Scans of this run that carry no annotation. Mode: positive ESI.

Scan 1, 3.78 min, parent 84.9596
MZ                 RelativeIntensity
-------------------------------------
53.0027            8.3
56.9652            100.0
67.0600            4.8
71.9521            11.9
78.0951            4.3
84.9598            27.1

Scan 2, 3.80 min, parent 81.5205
MZ                 RelativeIntensity
-------------------------------------
56.9651            100.0
71.0292            4.7

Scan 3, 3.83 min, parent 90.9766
MZ                 RelativeIntensity
-------------------------------------
56.9651            100.0
79.0178            4.4

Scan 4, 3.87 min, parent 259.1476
MZ                 RelativeIntensity
-------------------------------------
51.0234            4.8
53.0390            5.1
55.9348            4.7
56.9651            58.3
60.9580            19.9
95.0490            7.0
97.0075            49.6
116.9662           24.5
120.9808           8.6
176.9376           5.1
194.9435           41.2
213.1172           4.8
217.9601           5.7
218.1517           100.0
219.0479           8.4
219.1552           8.8
234.9517           53.5
235.9524           5.5
235.9884           8.7
236.9483           21.2
248.0080           5.1
253.9978           10.3

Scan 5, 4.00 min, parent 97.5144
MZ                 RelativeIntensity
-------------------------------------
55.9347            45.1
56.9651            100.0
72.9372            54.0
87.0042            25.3
90.9477            27.0

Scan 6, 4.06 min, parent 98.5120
MZ                 RelativeIntensity
-------------------------------------
55.9347            60.9
56.9652            100.0
70.9418            7.5
72.9372            71.2
75.9827            7.9
77.9994            6.5
87.0043            30.3
90.9477            50.5

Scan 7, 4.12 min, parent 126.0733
MZ                 RelativeIntensity
-------------------------------------
56.9651            100.0
71.9520            11.0
75.0261            6.4
79.0211            5.9
84.9597            99.0
93.0367            61.0
102.9703           34.9
120.9809           17.5
126.0736           5.3

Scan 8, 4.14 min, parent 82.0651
MZ                 RelativeIntensity
-------------------------------------
56.9651            100.0
71.0292            9.6
80.0344            4.4

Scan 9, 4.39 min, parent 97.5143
MZ                 RelativeIntensity
-------------------------------------
55.9347            47.3
56.9651            100.0
72.9371            45.3
87.0041            24.3
90.9476            18.3
96.0094            5.7

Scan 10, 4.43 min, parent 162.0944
MZ                 RelativeIntensity
-------------------------------------
56.9651            11.1
57.0702            4.6
62.9463            4.7
63.9426            55.2
80.9451            8.4
84.9598            5.6
93.0368            9.4
98.9556            5.7
114.9710           5.5
115.9700           8.7
116.9662           100.0
138.9860           5.9
139.9822           71.7
144.0838           7.3

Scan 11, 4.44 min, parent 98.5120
MZ                 RelativeIntensity
-------------------------------------
55.9029            6.6
55.9347            55.8
56.9651            100.0
63.9877            8.7
64.0383            5.6
72.9372            66.8
82.0484            6.5
87.0041            9.5
90.9479            12.6

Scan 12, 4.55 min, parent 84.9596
MZ                 RelativeIntensity
-------------------------------------
53.0026            10.1
56.9651            100.0
71.9522            6.6
84.9597            42.4

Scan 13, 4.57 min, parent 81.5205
MZ                 RelativeIntensity
-------------------------------------
56.9651            100.0
71.0292            4.5

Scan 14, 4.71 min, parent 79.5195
MZ                 RelativeIntensity
-------------------------------------
53.0026            5.9
56.9651            100.0
63.9980            10.2
67.5099            8.4
76.5153            9.2

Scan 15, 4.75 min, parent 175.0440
MZ                 RelativeIntensity
-------------------------------------
51.0235            4.4
55.9347            27.9
56.9651            100.0
57.0703            16.6
97.0075            53.2
125.0027           27.6
133.0331           4.6
146.0415           33.0
155.0466           5.6
158.0028           4.7
175.0444           32.5

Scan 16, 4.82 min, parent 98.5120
MZ                 RelativeIntensity
-------------------------------------
55.9348            45.9
56.9652            100.0
72.9372            44.8
87.0041            24.8
90.9476            14.3
94.8989            6.4

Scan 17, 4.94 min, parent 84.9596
MZ                 RelativeIntensity
-------------------------------------
53.0026            10.4
56.9651            100.0
71.9521            6.6
84.9596            22.2

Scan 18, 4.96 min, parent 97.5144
MZ                 RelativeIntensity
-------------------------------------
55.9347            36.6
56.9651            100.0
72.9372            42.5
87.0040            26.4
90.9477            22.3
96.0095            6.4

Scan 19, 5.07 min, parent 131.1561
MZ                 RelativeIntensity
-------------------------------------
53.0025            29.4
57.0702            100.0
74.0965            94.7
75.0999            5.7

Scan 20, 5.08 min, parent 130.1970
MZ                 RelativeIntensity
-------------------------------------
53.0026            13.9
57.0702            100.0
74.0964            84.3

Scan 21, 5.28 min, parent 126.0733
MZ                 RelativeIntensity
-------------------------------------
56.9651            94.7
71.9520            11.2
75.0261            11.4
79.0210            7.5
84.9597            100.0
93.0367            94.7
102.9703           31.9
120.9809           13.9
126.0735           9.1

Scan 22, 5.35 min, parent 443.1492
MZ                 RelativeIntensity
-------------------------------------
170.9117           4.0
185.8095           4.1
385.1441           21.6
443.1502           100.0

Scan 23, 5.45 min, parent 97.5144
MZ                 RelativeIntensity
-------------------------------------
55.9347            30.2
56.9651            100.0
72.9372            32.2
87.0040            17.9
90.9478            18.3
96.0093            5.7

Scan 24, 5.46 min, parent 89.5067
MZ                 RelativeIntensity
-------------------------------------
55.9348            20.5
56.9651            100.0
72.9372            19.4
87.0040            7.1

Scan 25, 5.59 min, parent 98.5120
MZ                 RelativeIntensity
-------------------------------------
55.9347            35.2
56.9651            100.0
57.0017            4.7
72.9372            38.3
72.9925            5.2
87.0042            29.7
91.9244            6.8

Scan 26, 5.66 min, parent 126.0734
MZ                 RelativeIntensity
-------------------------------------
56.9651            98.3
71.9520            10.2
75.0261            12.7
79.0211            9.2
84.9597            95.0
93.0367            100.0
102.9703           32.8
120.9808           14.0
126.0734           7.1

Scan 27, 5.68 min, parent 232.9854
MZ                 RelativeIntensity
-------------------------------------
56.9650            59.2
57.0423            3.9
84.0899            4.3
84.9598            21.1
153.0285           56.7
210.9507           5.6
232.9855           100.0

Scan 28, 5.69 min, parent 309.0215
MZ                 RelativeIntensity
-------------------------------------
56.9651            63.7
91.9228            4.5
181.0175           20.8
184.0042           24.0
196.1682           4.5
199.0279           100.0
200.0309           4.2
201.0438           14.1
202.0145           4.7
217.0388           19.2
262.9900           59.6
281.0003           65.6
286.0062           20.7
304.0157           16.2

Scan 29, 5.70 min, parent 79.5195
MZ                 RelativeIntensity
-------------------------------------
53.0026            9.6
56.9651            100.0
63.9980            14.3
67.5101            5.5
76.5152            5.5

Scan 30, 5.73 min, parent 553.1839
MZ                 RelativeIntensity
-------------------------------------
61.9742            1.1
62.9820            10.1
103.9845           5.9
118.9716           7.8
147.0028           1.7
207.0252           1.5
308.0433           1.5
337.0254           1.2
339.8884           1.3
433.2718           1.2
553.1851           100.0

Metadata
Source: Homo sapiens
Instrument: Q Exactive
Clinical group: first episode psychosis
Method: 10 uL injection
Material: plasma
Data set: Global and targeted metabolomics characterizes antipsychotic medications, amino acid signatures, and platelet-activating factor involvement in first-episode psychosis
